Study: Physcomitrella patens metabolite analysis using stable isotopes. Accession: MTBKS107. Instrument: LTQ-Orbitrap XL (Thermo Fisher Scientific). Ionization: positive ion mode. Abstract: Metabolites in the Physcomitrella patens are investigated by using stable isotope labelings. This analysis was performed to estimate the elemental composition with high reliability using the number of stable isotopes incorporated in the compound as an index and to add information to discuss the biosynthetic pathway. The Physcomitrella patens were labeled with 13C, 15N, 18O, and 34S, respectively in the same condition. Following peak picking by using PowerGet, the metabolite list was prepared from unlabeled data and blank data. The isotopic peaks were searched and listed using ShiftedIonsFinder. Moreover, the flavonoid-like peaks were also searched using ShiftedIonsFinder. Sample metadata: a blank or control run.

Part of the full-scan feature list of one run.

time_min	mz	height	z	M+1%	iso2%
10.04	173.117	9.0e3	-	-	-
10.04	139.112	9.0e3	-	-	-
10.04	214.090	7.0e3	-	-	-
10.04	152.016	6.7e3	-	-	-
10.04	190.144	6.0e3	-	-	-
10.04	269.211	5.0e3	-	-	-
10.04	374.063	4.8e3	-	-	-
10.04	295.012	4.7e3	-	-	-
10.04	286.274	4.3e3	-	-	-
10.04	199.935	4.0e3	-	-	-
10.04	578.305	3.8e3	-	-	-
10.08	153.127	2.6e4	1	14	-
10.08	113.133	2.4e4	-	-	-
10.08	187.964	1.8e4	-	-	-
10.08	237.959	1.2e4	-	-	-
10.08	300.290	1.0e4	-	-	-
10.08	143.107	8.2e3	-	-	-
10.08	328.321	8.1e3	-	-	-
10.08	157.159	7.3e3	-	-	-
10.08	207.969	7.2e3	-	-	-
10.08	198.210	6.1e3	-	-	-
10.08	101.060	6.0e3	-	-	-
10.08	219.031	5.5e3	-	-	-
10.08	218.175	5.5e3	-	-	-
10.08	155.012	4.9e3	-	-	-
10.08	216.159	4.9e3	-	-	-
10.08	263.865	4.9e3	-	-	-
10.08	209.006	4.7e3	-	-	-
10.08	131.070	3.8e3	-	-	-
10.12	133.086	1.6e4	-	-	-
10.12	155.107	1.2e4	-	-	-
10.12	393.291	4.4e3	-	-	-
10.17	241.216	7.6e3	-	-	-
10.17	199.169	6.2e3	-	-	-
10.17	205.107	6.0e3	-	-	-
10.17	198.207	5.5e3	-	-	-
10.17	133.927	3.9e3	-	-	-
10.21	255.232	1.7e4	-	-	-
10.21	195.084	8.3e3	-	-	-
10.21	188.128	4.2e3	-	-	-
10.25	578.405	5.3e3	-	-	-
10.25	228.038	3.8e3	-	-	-
10.34	331.321	4.4e3	-	-	-
10.38	141.962	3.9e3	-	-	-
10.42	209.024	2.3e4	-	-	-
10.46	277.180	6.0e3	-	-	-
10.51	232.975	7.4e3	-	-	-
10.51	184.003	3.8e3	-	-	-
10.55	255.159	4.0e3	-	-	-
10.59	155.143	6.1e3	-	-	-
10.59	221.117	4.3e3	-	-	-
10.64	187.133	4.1e3	-	-	-
10.72	281.248	4.6e3	-	-	-
10.72	293.038	4.1e3	-	-	-
10.77	163.123	5.1e3	-	-	-
10.81	237.019	1.8e4	-	-	-
10.81	578.268	3.9e3	-	-	-
10.85	217.957	1.7e4	-	-	-
10.85	255.030	1.1e4	-	-	-
10.85	164.136	5.2e3	-	-	-
10.85	184.082	4.2e3	-	-	-
10.94	195.094	3.8e3	-	-	-
10.98	176.930	5.6e3	-	-	-
11.07	198.210	5.2e3	-	-	-
11.07	578.222	5.0e3	-	-	-
11.11	197.092	3.9e3	-	-	-
11.20	130.050	7.9e3	-	-	-
11.24	217.957	1.5e4	-	-	-
11.33	202.180	1.0e4	-	-	-
11.33	198.211	5.0e3	-	-	-
11.50	195.093	6.6e3	-	-	-
11.58	578.257	4.2e3	-	-	-
11.63	195.092	9.2e3	-	-	-
11.71	198.212	6.0e3	-	-	-
11.84	176.922	4.7e3	-	-	-
11.89	217.957	1.5e4	-	-	-
11.89	232.974	7.5e3	-	-	-
11.93	559.314	1.3e4	-	-	-
11.97	802.440	2.7e4	-	-	-
11.97	235.153	2.6e4	-	-	-
11.97	478.279	2.4e4	1	14	-
11.97	343.207	2.3e4	-	-	-
11.97	451.260	1.6e4	-	-	-
11.97	586.333	1.5e4	-	-	-
11.97	775.421	1.4e4	-	-	-
11.97	694.387	1.2e4	-	-	-
11.97	345.204	8.7e3	-	-	-
11.97	667.368	8.0e3	-	-	-
11.97	424.241	8.0e3	-	-	-
11.97	127.100	7.9e3	-	-	-
11.97	316.188	7.7e3	-	-	-
11.97	552.111	7.2e3	-	-	-
11.97	453.258	6.1e3	-	-	-
11.97	426.239	6.0e3	-	-	-
11.97	182.150	5.5e3	-	-	-
11.97	550.114	5.4e3	-	-	-
11.97	318.185	4.5e3	-	-	-
11.97	532.295	4.0e3	-	-	-
11.97	554.108	3.9e3	-	-	-
12.02	237.150	6.7e3	-	-	-
12.06	288.217	4.0e3	-	-	-
12.10	195.093	8.0e3	-	-	-
12.27	232.984	1.3e4	-	-	-
12.27	149.023	1.1e4	-	-	-
12.32	252.048	5.5e3	-	-	-
12.36	195.082	5.2e3	-	-	-
12.40	232.976	1.3e4	-	-	-
12.40	232.990	6.0e3	-	-	-
12.40	195.079	4.3e3	-	-	-
12.45	306.939	5.7e3	-	-	-
12.53	234.985	7.0e3	-	-	-
12.57	132.102	1.2e4	-	-	-
12.57	258.983	4.6e3	-	-	-
12.66	232.974	9.9e3	-	-	-
12.71	182.081	9.4e3	-	-	-
12.75	217.957	1.8e4	-	-	-
12.75	198.213	5.0e3	-	-	-
12.79	232.022	1.1e4	-	-	-
12.92	321.012	7.0e3	-	-	-
12.92	270.058	4.0e3	-	-	-
13.01	260.975	2.9e4	-	-	-
13.01	345.145	4.5e3	-	-	-
13.05	132.102	1.8e4	-	-	-
13.09	194.118	8.3e3	-	-	-
13.09	277.009	6.0e3	-	-	-
13.14	116.053	1.5e4	-	-	-
13.18	209.048	2.3e4	-	-	-
13.18	167.055	2.1e4	-	-	-
13.18	346.093	8.2e3	-	-	-
13.18	320.094	4.8e3	-	-	-
13.18	184.082	4.5e3	-	-	-
13.22	391.151	2.9e4	-	-	-
13.22	150.044	6.7e3	-	-	-
13.22	176.928	5.2e3	-	-	-
13.22	151.035	4.9e3	-	-	-
13.22	269.061	4.2e3	-	-	-
13.22	200.979	3.9e3	-	-	-
13.27	392.117	1.7e4	-	-	-
13.27	365.152	8.3e3	-	-	-
13.27	206.022	4.2e3	-	-	-
13.27	306.300	4.0e3	-	-	-
13.27	328.093	3.9e3	-	-	-
13.31	251.050	9.8e3	-	-	-
13.35	300.087	1.5e4	-	-	-
13.35	464.374	8.6e3	-	-	-
13.35	419.182	8.6e3	-	-	-
13.35	328.082	7.1e3	-	-	-
13.35	251.054	6.5e3	-	-	-
13.35	311.030	6.2e3	-	-	-
13.40	226.084	1.4e4	-	-	-
13.40	339.152	3.9e3	-	-	-
13.44	217.957	2.1e4	-	-	-
13.44	252.048	5.8e3	-	-	-
13.48	263.978	4.5e3	-	-	-
13.48	465.206	4.1e3	-	-	-
13.53	437.175	2.0e4	-	-	-
13.53	374.106	1.0e4	-	-	-
13.53	181.988	8.3e3	-	-	-
13.53	411.176	6.8e3	-	-	-
13.57	168.123	1.3e4	-	-	-
13.57	194.118	1.1e4	-	-	-
13.66	210.134	8.7e3	-	-	-
13.66	196.038	6.7e3	-	-	-
13.70	258.983	5.9e3	-	-	-
13.70	347.965	3.9e3	-	-	-
13.74	365.195	9.9e3	-	-	-
13.74	234.985	6.4e3	-	-	-
13.74	194.042	5.3e3	-	-	-
13.79	178.028	1.6e4	-	-	-
13.79	195.091	9.4e3	-	-	-
13.79	195.083	9.2e3	-	-	-
13.87	232.986	8.2e3	-	-	-
13.87	321.962	4.5e3	-	-	-
13.92	232.984	1.6e4	-	-	-
13.92	182.988	6.4e3	-	-	-
13.96	184.003	1.0e4	-	-	-
14.00	189.962	4.0e3	-	-	-
14.05	388.342	1.0e4	-	-	-
14.05	224.012	3.8e3	-	-	-
14.13	274.007	1.5e4	-	-	-
14.13	276.970	1.3e4	-	-	-
14.13	195.095	4.8e3	-	-	-
14.13	256.175	4.4e3	-	-	-
14.18	444.405	5.4e3	-	-	-
14.18	122.096	5.2e3	-	-	-
14.18	198.211	5.1e3	-	-	-
14.35	331.321	4.0e3	-	-	-
14.44	176.921	4.9e3	-	-	-
14.48	250.991	2.4e4	-	-	-
14.48	200.996	1.1e4	-	-	-
14.52	230.175	4.7e3	-	-	-
14.57	217.957	1.5e4	-	-	-
14.57	216.196	3.9e3	-	-	-
14.65	195.095	3.9e3	-	-	-
14.74	345.204	3.9e3	-	-	-
14.83	112.018	3.9e3	-	-	-
14.91	232.985	9.5e3	-	-	-
14.91	209.048	7.2e3	-	-	-
14.96	409.222	9.3e3	-	-	-
14.96	284.207	4.5e3	-	-	-
15.00	198.202	4.3e3	-	-	-
15.09	217.957	1.4e4	-	-	-
15.09	195.084	7.4e3	-	-	-
15.17	166.086	1.5e4	-	-	-
15.22	212.149	1.5e4	-	-	-
15.22	306.264	4.2e3	-	-	-
15.30	232.984	8.2e3	-	-	-
15.30	578.647	4.2e3	-	-	-
15.47	209.102	9.3e3	-	-	-
15.47	300.202	4.8e3	-	-	-
15.65	198.201	4.8e3	-	-	-
15.69	353.023	7.4e3	-	-	-
15.73	209.048	8.2e3	-	-	-
15.77	184.170	5.3e3	-	-	-
15.86	238.165	5.5e3	-	-	-
15.90	195.083	8.9e3	-	-	-
15.95	182.990	4.1e3	-	-	-
15.99	478.280	3.4e4	-	-	-
15.99	775.421	3.1e4	-	-	-
15.99	451.260	3.0e4	-	-	-
15.99	559.314	2.1e4	-	-	-
15.99	694.387	2.0e4	-	-	-
15.99	316.188	1.7e4	-	-	-
15.99	424.242	1.7e4	-	-	-
15.99	127.100	1.7e4	-	-	-
15.99	237.150	1.5e4	-	-	-
15.99	345.204	1.2e4	-	-	-
15.99	552.111	1.2e4	-	-	-
15.99	550.114	9.1e3	-	-	-
15.99	554.108	5.6e3	-	-	-
15.99	444.058	5.3e3	-	-	-
15.99	250.201	4.5e3	-	-	-
16.03	586.333	2.4e4	-	-	-
16.08	302.196	1.1e4	-	-	-
16.08	171.152	4.1e3	-	-	-
16.12	198.205	5.0e3	-	-	-
16.16	195.093	8.1e3	-	-	-
16.34	195.091	1.1e4	-	-	-
16.34	195.084	8.6e3	-	-	-
16.42	167.013	1.8e4	-	-	-
16.55	344.228	7.3e3	-	-	-
16.55	224.149	5.2e3	-	-	-
16.59	316.197	8.1e3	-	-	-
16.72	201.976	4.4e3	-	-	-
16.77	270.155	2.3e4	-	-	-
16.77	253.128	1.3e4	-	-	-
16.90	578.248	3.9e3	-	-	-
16.90	578.277	3.9e3	-	-	-
16.94	232.976	5.4e3	-	-	-
16.94	578.127	4.0e3	-	-	-
17.02	217.957	8.4e3	-	-	-
17.15	312.165	6.9e3	-	-	-
17.24	370.226	1.9e4	-	-	-
17.24	478.279	1.0e4	-	-	-
17.24	586.333	6.6e3	-	-	-
17.24	424.241	5.0e3	-	-	-
17.28	235.153	1.9e4	-	-	-
17.28	343.207	1.3e4	-	-	-
17.28	802.440	1.3e4	-	-	-
17.28	451.260	8.8e3	-	-	-
17.28	775.421	6.0e3	-	-	-
17.28	127.100	5.7e3	-	-	-
17.28	559.314	5.4e3	-	-	-
17.28	694.387	5.3e3	-	-	-
17.28	316.188	4.5e3	-	-	-
17.33	198.197	4.6e3	-	-	-
17.33	376.379	4.0e3	-	-	-
17.41	250.165	4.2e3	-	-	-
17.46	342.212	6.6e3	-	-	-
17.50	360.223	5.6e3	-	-	-
17.50	578.457	4.0e3	-	-	-
17.54	242.011	1.1e4	-	-	-
17.72	152.128	2.2e4	-	-	-
17.72	117.091	5.4e3	-	-	-
17.80	178.134	9.0e3	-	-	-
17.80	217.957	6.3e3	-	-	-
17.85	297.154	1.1e4	-	-	-
17.85	226.126	4.8e3	-	-	-
17.89	248.186	3.8e3	-	-	-
18.02	155.003	4.4e3	-	-	-
18.06	316.212	2.2e4	-	-	-
18.06	204.123	4.6e3	-	-	-
18.06	130.086	3.8e3	-	-	-
18.11	249.181	1.3e4	-	-	-
18.11	213.160	5.7e3	-	-	-
18.15	195.082	5.8e3	-	-	-
18.19	268.176	4.6e3	-	-	-
18.24	404.249	6.9e3	-	-	-
18.24	328.160	4.9e3	-	-	-
18.28	195.084	9.0e3	-	-	-
18.28	195.092	8.8e3	-	-	-
18.28	356.192	5.7e3	-	-	-
18.28	200.979	4.0e3	-	-	-
18.45	217.957	4.9e3	-	-	-
18.63	200.991	4.4e3	-	-	-
18.76	249.181	1.5e4	-	-	-
18.76	156.966	9.4e3	-	-	-
18.80	159.962	3.9e3	-	-	-
18.84	198.202	5.3e3	-	-	-
18.84	152.017	5.1e3	-	-	-
18.84	217.956	4.6e3	-	-	-
18.84	578.388	4.3e3	-	-	-
18.89	322.222	6.5e3	-	-	-
18.89	295.267	6.1e3	-	-	-
18.89	195.095	4.1e3	-	-	-
18.89	294.191	4.1e3	-	-	-
18.93	448.276	5.7e3	-	-	-
18.97	195.084	1.1e4	-	-	-
18.97	187.957	5.5e3	-	-	-
18.97	228.986	4.4e3	-	-	-
18.97	171.146	3.8e3	-	-	-
19.01	197.992	4.2e3	-	-	-
19.10	371.228	3.1e4	-	-	-
19.10	176.013	8.6e3	-	-	-
19.10	218.139	4.4e3	-	-	-
19.10	114.091	4.0e3	-	-	-
19.14	400.218	5.9e3	-	-	-
19.14	197.980	5.7e3	-	-	-
19.14	397.191	4.0e3	-	-	-
19.14	201.993	3.8e3	-	-	-
19.19	860.273	8.8e3	1	57	-
19.19	292.176	7.4e3	-	-	-
19.19	300.199	5.8e3	-	-	-
19.19	316.188	4.8e3	-	-	-
19.19	583.207	4.3e3	-	-	-
19.19	550.114	4.1e3	-	-	-
19.23	370.226	1.6e4	-	-	-
19.23	235.153	1.5e4	-	-	-
19.23	184.961	1.3e4	-	-	-
19.23	802.440	1.1e4	-	-	-
19.23	343.207	1.1e4	-	-	-
19.23	156.102	9.9e3	-	-	-
19.23	451.260	8.7e3	-	-	-
19.23	204.967	7.7e3	-	-	-
19.23	259.050	7.0e3	-	-	-
19.23	334.295	6.7e3	-	-	-
19.23	586.333	6.4e3	-	-	-
19.23	775.421	6.0e3	-	-	-
19.23	552.111	5.1e3	-	-	-
19.23	934.291	4.8e3	-	-	-
19.23	424.241	4.8e3	-	-	-
19.23	345.204	4.3e3	-	-	-
19.23	230.946	4.3e3	-	-	-
19.23	194.139	4.2e3	-	-	-
19.23	578.398	4.1e3	-	-	-
19.27	316.212	3.0e4	-	-	-
19.27	478.279	9.4e3	-	-	-
19.27	127.100	5.4e3	-	-	-
19.27	179.128	3.9e3	-	-	-
19.31	195.084	1.2e4	-	-	-
19.31	338.254	5.2e3	-	-	-
19.31	263.176	4.5e3	-	-	-
19.31	182.982	4.4e3	-	-	-
19.31	110.522	4.4e3	-	-	-
19.40	862.269	3.8e3	-	-	-
19.44	312.202	8.2e3	-	-	-
19.49	430.265	2.3e4	-	-	-
19.49	160.133	1.3e4	-	-	-
19.53	245.161	1.3e4	-	-	-
19.53	195.083	8.7e3	-	-	-
19.53	492.302	4.8e3	-	-	-
19.53	131.162	4.2e3	-	-	-
19.62	255.243	5.1e3	-	-	-
19.62	334.186	4.5e3	-	-	-
19.70	415.254	2.4e4	-	-	-
19.70	324.069	1.9e4	-	-	-
19.70	304.212	8.3e3	-	-	-
19.70	217.957	6.5e3	-	-	-
19.70	559.314	5.3e3	-	-	-
19.70	209.964	4.5e3	-	-	-
19.75	323.989	5.3e3	-	-	-
19.88	444.244	4.1e3	-	-	-
19.96	171.993	4.2e3	-	-	-
20.05	536.328	6.6e3	-	-	-
20.09	474.291	1.4e4	-	-	-
20.09	406.924	1.4e4	-	-	-
20.09	280.175	1.0e4	-	-	-
20.09	195.084	9.3e3	-	-	-
20.13	227.150	1.3e4	-	-	-
20.18	152.017	4.8e3	-	-	-
20.18	376.039	3.9e3	-	-	-
20.18	217.956	3.8e3	-	-	-
20.26	459.280	2.5e4	-	-	-
20.35	203.175	5.4e3	-	-	-
20.39	193.143	3.5e4	1	11	-
20.39	210.170	1.6e4	-	-	-
20.39	328.196	1.5e4	-	-	-
20.52	195.083	9.5e3	-	-	-
20.52	580.354	5.7e3	-	-	-
20.57	152.017	4.4e3	-	-	-
20.61	279.180	5.0e3	-	-	-
20.61	760.218	4.0e3	-	-	-
20.65	518.317	8.6e3	-	-	-
20.69	291.975	6.3e3	-	-	-
20.69	298.186	5.6e3	-	-	-
20.69	260.993	4.0e3	-	-	-
20.78	548.364	3.2e4	-	-	-
20.78	503.306	2.3e4	-	-	-
20.91	303.020	8.4e3	-	-	-
20.91	624.380	4.7e3	-	-	-
